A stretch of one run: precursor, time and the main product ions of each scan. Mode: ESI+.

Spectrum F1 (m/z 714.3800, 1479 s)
vs (50-100%): 613.2651 / 669.3275. s (15-50%): 369.1807. m (4-15%): 184.0722 / 557.2031. w (0-4%): 163.1105 / 219.1729 / 283.1075 / 313.1173.

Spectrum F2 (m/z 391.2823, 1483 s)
vs (50-100%): 148.9555 / 279.0862. s (15-50%): 113.0407 / 166.9478 / 261.0870. m (4-15%): 373.3433. w (0-4%): 135.0479 / 195.1365 / 251.1082 / 279.8427 / 328.1926 / 331.1665 / 333.2029 / 346.2940 / 355.2839 / 374.3464.

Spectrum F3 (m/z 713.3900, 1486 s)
vs (50-100%): 655.4668. m (4-15%): 370.2661 / 615.5759 / 654.3966 / 695.6697. w (0-4%): 253.1281 / 369.3858 / 371.2028 / 409.2134 / 420.3719 / 424.9493 / 447.0577 / 448.1796 / 457.3934 / 523.6010 / 572.4639 / 598.3070 / 599.2921 / 609.5635 / 614.5765 / 650.7152 / 653.3512 / 656.5219 / 657.3447 / 667.4537 / 669.6227 / 694.9905 / 704.6245.

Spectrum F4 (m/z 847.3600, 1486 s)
vs (50-100%): 184.0721 / 195.0347. s (15-50%): 116.9674 / 209.0501. m (4-15%): 185.0759. w (0-4%): 96.1126 / 180.8206 / 183.1787 / 187.1827 / 216.8071 / 217.0472 / 225.7690 / 266.0482 / 297.9618 / 343.8916 / 473.3057 / 480.0573 / 506.4838 / 551.0598 / 615.0695 / 640.8962.

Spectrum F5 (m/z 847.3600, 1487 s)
vs (50-100%): 653.3894. s (15-50%): 195.0175 / 208.9954 / 369.2267 / 662.7624 / 815.4470 / 829.7224. m (4-15%): 184.1255 / 383.2109 / 563.3696 / 606.5875 / 641.3083 / 661.7040 / 706.6732 / 728.8345 / 729.5817 / 760.6134 / 787.6360 / 797.7682 / 803.4618 / 828.7306. w (0-4%): 465.5674 / 562.4010 / 564.5176 / 730.2008 / 747.7651 / 788.5927 / 789.5364.

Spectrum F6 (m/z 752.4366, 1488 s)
vs (50-100%): 369.1802. s (15-50%): 100.1116 / 184.0720 / 447.1679. m (4-15%): 92.8583 / 141.0539 / 146.9805 / 168.9254 / 171.9051 / 181.0248 / 201.0334 / 228.2291 / 276.8595 / 361.2713 / 689.3320.

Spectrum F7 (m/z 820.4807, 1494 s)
vs (50-100%): 635.6763 / 789.5397 / 802.5145. s (15-50%): 184.1407 / 634.7095 / 722.7936 / 733.6770 / 761.5350 / 773.4895. m (4-15%): 385.3328 / 603.6946 / 626.9153 / 633.6836 / 679.6117 / 697.5964 / 699.4980 / 702.5613 / 715.5824 / 724.0461 / 730.6188 / 735.4390 / 743.9623 / 757.9346 / 759.3156 / 760.5344 / 762.5540 / 784.6167 / 803.4255.

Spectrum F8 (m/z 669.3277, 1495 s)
vs (50-100%): 369.1809 / 557.2035 / 613.2658. s (15-50%): 181.0251 / 313.1184 / 669.3260. m (4-15%): 245.0920 / 283.1081 / 383.1975 / 501.1425. w (0-4%): 147.1162 / 175.0148 / 189.0299 / 227.0464 / 231.0781 / 241.0608 / 257.0563 / 295.1075 / 297.1225 / 327.1353 / 339.1688 / 353.1850.

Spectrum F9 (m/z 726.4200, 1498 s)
vs (50-100%): 653.2794. s (15-50%): 369.2208 / 628.5457 / 667.6434 / 708.5768. m (4-15%): 364.3180 / 541.5339 / 596.3950 / 606.6785 / 639.5042 / 645.5740 / 650.5276 / 654.1084 / 663.6326 / 666.5386 / 681.5454 / 696.4777 / 707.9252 / 709.5754. w (0-4%): 379.4218 / 447.2494 / 515.0132 / 583.1869 / 585.6951 / 592.1406 / 673.6538 / 684.0393 / 691.7100.

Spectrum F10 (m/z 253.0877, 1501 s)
vs (50-100%): 195.0143 / 211.0163 / 235.1511. s (15-50%): 193.1006 / 217.2671. m (4-15%): 123.0761 / 139.0583 / 169.1060 / 175.1472 / 177.1067 / 179.2183 / 197.1089 / 207.1762 / 210.1211 / 236.1585. w (0-4%): 97.1116 / 111.1375 / 113.1117 / 137.0626 / 140.9747 / 147.0473 / 153.0869 / 159.0893 / 165.2154 / 189.1954 / 191.2310 / 208.2570 / 209.2105.

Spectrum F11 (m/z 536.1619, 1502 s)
vs (50-100%): 149.0439 / 281.0495 / 299.0600. s (15-50%): 344.9743 / 359.0264 / 415.0341. m (4-15%): 104.1065 / 167.0544 / 221.0826 / 223.0620 / 225.0413 / 239.0930 / 318.1426 / 326.9636 / 341.0165. w (0-4%): 100.1118 / 147.0647 / 184.0717 / 219.1733 / 320.9186 / 355.0668 / 417.8578 / 476.8687 / 503.1093.

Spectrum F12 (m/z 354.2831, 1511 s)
vs (50-100%): 103.0538 / 175.0491. s (15-50%): 337.2435. m (4-15%): 266.9009. w (0-4%): 119.0196 / 175.8964 / 309.1354 / 319.3830 / 335.6705.

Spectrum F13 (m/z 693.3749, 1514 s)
vs (50-100%): 675.7301. s (15-50%): 184.0409 / 505.5876 / 508.6824 / 519.4266 / 550.6484 / 578.5698 / 595.5690 / 605.7206 / 633.1500 / 635.4934 / 637.2896 / 647.6050 / 648.6096 / 649.5666 / 656.6841 / 664.4528 / 674.8757 / 676.6989. m (4-15%): 329.2729 / 411.1527 / 506.4567 / 552.5889 / 573.1713 / 617.4619 / 633.8665 / 657.6237 / 658.5687.

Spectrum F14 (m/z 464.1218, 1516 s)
vs (50-100%): 445.3017 / 446.3500 / 447.1358. s (15-50%): 403.3794 / 404.4091 / 419.2197. m (4-15%): 113.0070 / 171.0724 / 334.1488 / 400.3145 / 401.3340 / 427.3148 / 428.4505. w (0-4%): 141.0655 / 157.1373 / 177.0508 / 199.1339 / 231.1309 / 289.1704 / 310.3315 / 353.1811 / 383.0428 / 406.4053 / 408.3267 / 417.4776 / 422.9974 / 429.4307 / 447.8650.

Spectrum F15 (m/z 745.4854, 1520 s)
vs (50-100%): 191.0528 / 644.3110 / 700.3939. s (15-50%): 410.2053 / 532.1135 / 588.3011. m (4-15%): 325.1739 / 466.2396 / 508.3008 / 555.3961 / 604.5786 / 647.5677 / 686.6022 / 727.4080. w (0-4%): 184.0608 / 269.1804 / 433.3719 / 461.2310 / 530.8043 / 539.7819 / 621.6444 / 642.6495 / 660.3867 / 684.7747 / 685.6387 / 687.6112 / 689.4586 / 728.5400.

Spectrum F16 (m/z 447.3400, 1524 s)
vs (50-100%): 149.0223. s (15-50%): 343.0141 / 361.0252. m (4-15%): 100.1119 / 173.8833 / 248.2232 / 319.1385.

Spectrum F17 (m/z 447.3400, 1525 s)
vs (50-100%): 141.0776 / 289.0984 / 431.1057. s (15-50%): 307.1490 / 429.2991 / 430.2854. m (4-15%): 99.0961 / 149.0560 / 384.3905 / 387.2422 / 402.2987. w (0-4%): 123.0288 / 167.0726 / 274.2247 / 293.3465 / 294.3373 / 297.3196 / 341.2922 / 343.1536 / 348.3351 / 359.3575 / 365.3769 / 389.1935 / 391.1742 / 403.3279 / 411.3157 / 415.1690 / 431.9939.

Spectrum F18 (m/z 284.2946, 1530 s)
vs (50-100%): 239.0903 / 266.1799 / 267.0991. s (15-50%): 192.9552 / 224.9655 / 248.2045. m (4-15%): 139.1649 / 141.1149 / 158.1974 / 202.1052 / 211.2395 / 223.0683 / 224.0888 / 226.1119 / 227.2090 / 238.2850 / 240.1346 / 242.2190 / 243.0198 / 252.2163 / 268.0013. w (0-4%): 124.0687 / 166.1039 / 195.1567 / 196.1180 / 206.1326 / 249.0417 / 269.0096.

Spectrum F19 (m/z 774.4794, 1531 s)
vs (50-100%): 756.6353. s (15-50%): 184.0076 / 589.5980 / 674.5387. m (4-15%): 339.3118 / 615.6467 / 633.6208 / 676.7181 / 698.5072 / 714.6292 / 716.5487 / 738.5321 / 739.4952 / 757.4532. w (0-4%): 338.2349 / 385.3556 / 390.2881 / 440.3775 / 559.5471 / 644.6718 / 650.6193 / 677.7546 / 686.7073 / 694.8483 / 715.5941 / 729.2551 / 731.3849 / 755.7886.

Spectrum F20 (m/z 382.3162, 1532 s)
vs (50-100%): 103.0782 / 175.0901. s (15-50%): 337.2795 / 364.4448. m (4-15%): 311.2998 / 322.2690 / 347.2807 / 365.3547. w (0-4%): 101.1031 / 119.1102 / 127.1124 / 155.1786 / 177.0925 / 198.1715 / 207.2344 / 222.2412 / 269.2046 / 294.2999 / 309.3458 / 323.2614 / 324.2259 / 325.1532 / 326.3399 / 340.0618 / 341.3067 / 354.3211 / 366.0965 / 374.3208.

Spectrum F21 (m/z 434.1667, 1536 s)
vs (50-100%): 385.0782. s (15-50%): 237.0305 / 417.1311. m (4-15%): 385.7075 / 416.5041. w (0-4%): 311.1098 / 415.3410.

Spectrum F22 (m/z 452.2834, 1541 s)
vs (50-100%): 407.1376. s (15-50%): 389.3104 / 434.4505 / 435.3475. m (4-15%): 258.2779 / 392.2749 / 394.2588 / 433.4933. w (0-4%): 157.0123 / 230.1868 / 279.0904 / 293.2133 / 295.1240 / 308.2155 / 315.1267 / 337.4089 / 348.2054 / 350.3533 / 353.2491 / 354.3809 / 367.2393 / 380.2674 / 395.4079 / 396.3019 / 408.0873 / 409.2966 / 417.3100 / 436.1162.

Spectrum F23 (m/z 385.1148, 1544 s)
vs (50-100%): 163.0596. s (15-50%): 181.0700 / 281.0496 / 299.0601 / 324.3243. m (4-15%): 149.0440 / 237.0777 / 297.0446. w (0-4%): 95.0851 / 101.0593 / 103.0749 / 167.0542 / 385.1159.

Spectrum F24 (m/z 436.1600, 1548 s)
vs (50-100%): 387.1129. s (15-50%): 239.0162 / 391.2714 / 419.1516. m (4-15%): 237.0294 / 238.0259 / 386.2863 / 417.4215. w (0-4%): 306.2067 / 343.3073 / 376.2764 / 385.2216 / 387.9477.

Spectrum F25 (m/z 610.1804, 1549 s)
vs (50-100%): 355.0677. s (15-50%): 149.0439 / 221.0828 / 285.0079 / 299.0600. m (4-15%): 239.0934 / 266.9970 / 281.0496 / 344.9745 / 400.9824 / 415.0345 / 418.9918. w (0-4%): 100.1116 / 147.0638 / 167.0548 / 184.0721 / 225.0415 / 268.9760 / 283.2626 / 326.9627 / 359.0263 / 373.0769 / 489.0500.

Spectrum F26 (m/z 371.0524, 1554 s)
vs (50-100%): 329.0003. s (15-50%): 194.9926 / 241.0314 / 259.1617 / 353.1032 / 355.0142. m (4-15%): 129.0008 / 146.9718 / 268.7023 / 294.9709 / 311.1912 / 326.3120. w (0-4%): 111.0311 / 203.0105 / 237.1635 / 241.7795 / 255.1346 / 260.1881 / 267.2762 / 283.1418 / 287.0497 / 297.2803 / 307.2489 / 308.3113 / 313.1976 / 325.3122 / 335.2856 / 339.3170.

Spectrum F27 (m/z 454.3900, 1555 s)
vs (50-100%): 134.9872 / 391.2978 / 409.2770. s (15-50%): 436.3205 / 437.2868. m (4-15%): 95.1081 / 321.2946 / 341.3069 / 368.9126 / 373.2468 / 390.6559 / 394.3094 / 396.4406 / 408.3634 / 418.1044 / 419.3376. w (0-4%): 106.9710 / 153.0345 / 251.2090 / 260.0343 / 281.1197 / 311.2867 / 322.3122 / 351.2444 / 380.1614 / 392.0733 / 412.5050 / 422.3152.

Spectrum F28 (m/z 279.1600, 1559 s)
vs (50-100%): 205.0311. s (15-50%): 149.0645 / 261.1910. m (4-15%): 167.0542 / 181.2172 / 219.2338 / 221.2668 / 223.0497 / 243.2213. w (0-4%): 137.0733 / 139.0692 / 153.0345 / 165.1936 / 175.1868 / 189.1383 / 203.1741 / 205.8833 / 207.1859 / 233.2175 / 235.2772 / 236.0700 / 237.1789 / 251.3102 / 262.0322.

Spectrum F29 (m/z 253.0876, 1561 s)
vs (50-100%): 195.0125 / 211.0248 / 235.1257. s (15-50%): 217.1730. m (4-15%): 123.0649 / 135.1507 / 153.1108 / 169.0644 / 175.1419 / 192.9260 / 197.1064 / 207.1844 / 236.1064. w (0-4%): 97.1133 / 109.0976 / 111.0499 / 121.1579 / 125.1572 / 137.1832 / 149.1106 / 165.1151 / 177.2039 / 179.1534 / 193.9146 / 195.8542 / 208.0723 / 210.1930 / 238.2293.

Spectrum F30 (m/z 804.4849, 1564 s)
vs (50-100%): 619.5680 / 773.5011. s (15-50%): 605.5743 / 654.5336 / 745.6064 / 786.5859. m (4-15%): 613.5310 / 621.5656 / 717.5100 / 728.3782 / 754.6168 / 757.5690 / 772.5859 / 785.8834 / 787.5616. w (0-4%): 184.0976 / 598.5089 / 603.2465 / 617.9481 / 631.7228 / 645.5117 / 659.8679 / 683.5193 / 686.3567 / 699.6505 / 753.9768 / 760.5377 / 768.7676.

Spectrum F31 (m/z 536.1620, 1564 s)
vs (50-100%): 149.0441 / 281.0497 / 299.0603. s (15-50%): 344.9746 / 415.0346. m (4-15%): 147.0649 / 167.0546 / 221.0833 / 223.0624 / 225.0423 / 239.0937 / 326.9641 / 341.0162 / 359.0269 / 417.8553. w (0-4%): 100.1119 / 283.0298 / 324.9811 / 355.0674 / 358.8408 / 399.0050 / 476.8676.

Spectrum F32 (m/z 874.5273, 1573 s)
vs (50-100%): 689.6838 / 856.6373. s (15-50%): 787.5912. m (4-15%): 184.0835 / 575.7091 / 590.3571 / 688.8518 / 758.4489 / 773.6239 / 815.3469 / 816.5479 / 824.4949 / 830.7723 / 838.7831 / 857.7035 / 865.0959. w (0-4%): 506.3267 / 544.5665 / 564.4017 / 620.5685 / 699.8103 / 716.5293 / 756.6583 / 757.5950 / 779.6532 / 786.6572 / 788.4794 / 820.3081.

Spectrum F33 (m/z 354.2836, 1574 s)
vs (50-100%): 103.0540 / 175.0122. s (15-50%): 337.2052. m (4-15%): 266.9726 / 336.3587. w (0-4%): 87.0680 / 294.2850 / 309.2198 / 318.1903 / 335.2604.

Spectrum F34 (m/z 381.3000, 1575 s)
vs (50-100%): 363.3500. s (15-50%): 321.2206 / 325.2374 / 364.2617 / 381.3003. m (4-15%): 151.1684 / 269.1427 / 323.0853 / 335.3976 / 336.3906 / 345.4193 / 346.3254. w (0-4%): 111.1206 / 139.0711 / 177.1173 / 179.2024 / 193.1212 / 221.1533 / 223.1373 / 237.0907 / 239.2297 / 253.2950 / 267.1917 / 275.3092 / 307.2801 / 307.9937 / 317.3881 / 322.2502.

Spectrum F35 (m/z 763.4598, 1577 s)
vs (50-100%): 579.5222. s (15-50%): 183.9907 / 623.5676 / 746.6145. m (4-15%): 522.4260 / 546.4014 / 577.5861 / 590.3187 / 666.6656 / 701.6821 / 705.4381 / 716.6177 / 719.6920 / 745.9384 / 747.5775. w (0-4%): 373.1665 / 380.2392 / 426.2796 / 504.5168 / 507.3397 / 587.4576 / 592.3036 / 621.7427 / 635.8257 / 683.6694 / 699.5339 / 704.4572 / 728.9269.

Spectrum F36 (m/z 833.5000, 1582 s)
vs (50-100%): 184.0720 / 191.1417. s (15-50%): 355.0680 / 746.4750. m (4-15%): 133.1012 / 135.0796 / 149.0435 / 149.1000 / 185.0759 / 207.9972 / 221.0835 / 225.0419 / 239.0926 / 281.0494 / 299.0599 / 300.0651 / 332.3885 / 356.0684 / 363.2865 / 396.1523 / 437.8327 / 650.5667 / 670.0019 / 745.4691. w (0-4%): 168.8433 / 184.9163 / 249.2036 / 594.6362.

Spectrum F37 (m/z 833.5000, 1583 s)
vs (50-100%): 698.4292. s (15-50%): 648.5953 / 747.5540 / 815.5637. m (4-15%): 355.0811 / 356.0762 / 642.3503 / 649.6232 / 736.6663 / 745.5544 / 746.5125 / 773.5593 / 774.5433 / 814.6053. w (0-4%): 267.1005 / 281.1217 / 357.1420 / 503.1692 / 508.3601 / 647.4618 / 658.3715 / 697.4611 / 699.1085 / 714.7256 / 715.5873 / 789.7374 / 797.7220 / 816.4263.

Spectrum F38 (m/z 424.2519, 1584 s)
vs (50-100%): 100.1116 / 118.8432 / 123.1167 / 198.1654 / 329.0145 / 406.3688. s (15-50%): 95.0855 / 97.9541 / 123.0653 / 135.8982 / 164.1973 / 236.8779 / 311.7552.

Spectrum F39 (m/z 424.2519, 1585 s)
vs (50-100%): 406.3519 / 407.2441. s (15-50%): 379.2829. m (4-15%): 164.1741 / 220.1816 / 230.2455 / 234.1782 / 301.1097 / 306.2336 / 345.1331 / 350.2343 / 361.2241 / 364.2153 / 365.2557 / 366.3568 / 367.3384 / 368.2662 / 388.3590 / 389.2975 / 392.4230 / 396.3611. w (0-4%): 151.1179 / 294.1403 / 295.1693 / 323.3526 / 324.9546 / 354.2915 / 415.2431.

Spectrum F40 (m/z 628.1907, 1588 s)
vs (50-100%): 341.2761 / 371.1369. s (15-50%): 223.0717 / 342.2799 / 445.1034 / 593.0819 / 610.6411. m (4-15%): 207.0273 / 269.2142 / 355.1848 / 389.0740 / 565.3040 / 609.6397 / 611.5372. w (0-4%): 203.1700 / 240.9131 / 281.0786 / 297.1566 / 339.3517 / 343.2832 / 443.3607 / 516.5947 / 529.5703 / 547.7081 / 567.4958 / 568.4228 / 582.7020 / 583.5481.

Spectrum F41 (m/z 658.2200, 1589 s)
vs (50-100%): 371.0801 / 373.1039. s (15-50%): 223.0054 / 355.0765 / 357.0705 / 372.0942 / 447.1292 / 595.1605. m (4-15%): 206.9522 / 209.0142 / 224.0066 / 225.0187 / 356.0838 / 431.0838 / 445.1382 / 446.1370. w (0-4%): 207.9569 / 281.0702 / 283.0352 / 297.0514 / 298.0770 / 299.0705 / 389.1191 / 391.1459 / 579.1386 / 594.0545 / 640.5571 / 641.5095.

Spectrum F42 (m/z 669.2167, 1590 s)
vs (50-100%): 484.4172 / 571.4961 / 613.3348 / 651.4890. s (15-50%): 465.3744 / 545.5268 / 549.5435 / 605.4878 / 606.3675 / 609.6087 / 623.4124 / 624.4161 / 633.4266 / 637.5747 / 650.4822 / 652.5998. m (4-15%): 305.1902 / 311.1353 / 459.4889 / 483.5299 / 507.3877 / 513.6017 / 528.4985 / 581.5000 / 593.6901 / 611.4531 / 625.5776 / 636.7036.

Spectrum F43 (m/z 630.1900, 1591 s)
vs (50-100%): 373.0646 / 595.0438. s (15-50%): 222.9827 / 225.0490 / 371.0623 / 372.1172 / 447.1294 / 611.4849 / 612.4622 / 613.3729. m (4-15%): 207.0476 / 224.0542 / 267.0777 / 341.3004 / 342.2809 / 343.3943 / 355.1231 / 356.0873 / 357.1294 / 377.2322 / 389.0517 / 391.1784 / 392.3110 / 445.2085 / 446.1524 / 567.4084 / 573.3937 / 585.3310.

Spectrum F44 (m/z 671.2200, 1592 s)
vs (50-100%): 573.5822 / 653.4889. s (15-50%): 483.4280 / 523.4402 / 551.5070 / 572.4475 / 608.5416 / 611.5110 / 612.8148 / 614.2971 / 625.7053 / 626.4662 / 652.5795 / 654.4817. m (4-15%): 197.0693 / 370.8248 / 393.2816 / 400.9498 / 412.2812 / 415.2398 / 452.3928 / 488.9723 / 534.3312 / 546.9493 / 597.4702 / 607.7936 / 613.4657 / 615.3074.

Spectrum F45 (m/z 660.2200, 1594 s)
vs (50-100%): 373.0991 / 374.0725 / 375.0590 / 597.1277. s (15-50%): 222.9958 / 225.0492 / 357.1459 / 358.1560 / 359.0916 / 371.1059 / 372.0905 / 447.1641 / 448.1321 / 449.1377. m (4-15%): 207.9923 / 209.0570 / 224.0725 / 226.0472 / 227.0545 / 299.1008 / 355.0499 / 356.0479 / 391.1506 / 433.1626 / 446.1136 / 596.0472 / 641.5346 / 642.4379.

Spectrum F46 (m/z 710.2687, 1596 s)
vs (50-100%): 371.0722 / 525.4731 / 665.4108 / 692.0352 / 692.6799. s (15-50%): 252.1038 / 445.2651 / 483.4793 / 509.3734 / 586.5751 / 592.6003 / 593.3518 / 600.5874 / 612.8276 / 623.4480 / 629.5229 / 647.6473 / 650.5913 / 652.6783 / 666.4038 / 674.4670 / 693.5333. m (4-15%): 240.9109 / 365.3185 / 589.7567 / 594.3981 / 615.1063 / 634.5220.

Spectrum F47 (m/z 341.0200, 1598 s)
vs (50-100%): 267.1276 / 285.2800 / 323.2655 / 324.7621. s (15-50%): 81.1170 / 95.1095 / 109.1203 / 111.0442 / 249.2780 / 281.2032 / 295.2177 / 299.1616 / 322.2995 / 325.8918. m (4-15%): 123.0824 / 137.1245 / 151.1096 / 173.1053 / 193.1811 / 197.0452 / 198.9908 / 207.0819 / 253.1686 / 282.9805 / 296.3031 / 297.2444 / 305.2828 / 310.3042.

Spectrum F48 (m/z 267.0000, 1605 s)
vs (50-100%): 249.1879. s (15-50%): 169.1498 / 211.0618 / 231.2177. m (4-15%): 111.1528 / 121.1568 / 137.1529 / 155.1007 / 203.1823 / 207.1367 / 209.1763 / 213.1309 / 221.1438 / 225.1353 / 248.0512 / 250.0882. w (0-4%): 95.1336 / 109.1421 / 150.1035 / 163.1700 / 171.1988 / 173.0996 / 181.1683 / 185.1331 / 189.0936 / 191.2028 / 193.0872 / 222.1548.

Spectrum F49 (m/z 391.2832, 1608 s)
vs (50-100%): 113.0760 / 148.9727 / 261.0299 / 279.1422. s (15-50%): 71.0750 / 167.0439 / 233.0357. m (4-15%): 85.1100 / 141.1278 / 251.0508 / 289.1468 / 373.2420. w (0-4%): 99.1278 / 247.1121 / 261.8065 / 265.2119 / 280.0826 / 307.0281 / 317.1840 / 331.2854 / 333.3773 / 346.3468 / 374.2448.

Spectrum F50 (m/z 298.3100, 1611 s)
vs (50-100%): 280.2015 / 298.3057. s (15-50%): 253.1807 / 281.2560. m (4-15%): 238.1452 / 239.2508 / 263.2557 / 282.1595. w (0-4%): 98.8575 / 144.1530 / 150.9812 / 172.1646 / 183.1462 / 198.9820 / 208.0665 / 217.0168 / 220.2014 / 224.2005 / 225.2673 / 234.1897 / 235.1120 / 240.1044 / 252.2682 / 255.1129 / 256.0984 / 256.9486 / 262.1780 / 279.1713.

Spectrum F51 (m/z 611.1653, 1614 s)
vs (50-100%): 355.0675 / 356.0683. s (15-50%): 149.0440 / 221.0827 / 239.0933 / 281.0493 / 285.0079 / 286.0083 / 299.0594 / 300.0605. m (4-15%): 150.0425 / 222.0832 / 240.0930 / 282.0498 / 345.9747 / 400.9842 / 401.9827 / 415.0345 / 416.0327 / 418.9931 / 419.9897. w (0-4%): 167.0542 / 184.0725 / 225.0414 / 266.9990 / 267.9983 / 344.9723 / 363.1695.

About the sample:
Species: Mus musculus
Mass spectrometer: LTQ Orbitrap Velos
Time: 1 days
Method: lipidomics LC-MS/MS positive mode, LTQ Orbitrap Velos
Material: lung
Dataset: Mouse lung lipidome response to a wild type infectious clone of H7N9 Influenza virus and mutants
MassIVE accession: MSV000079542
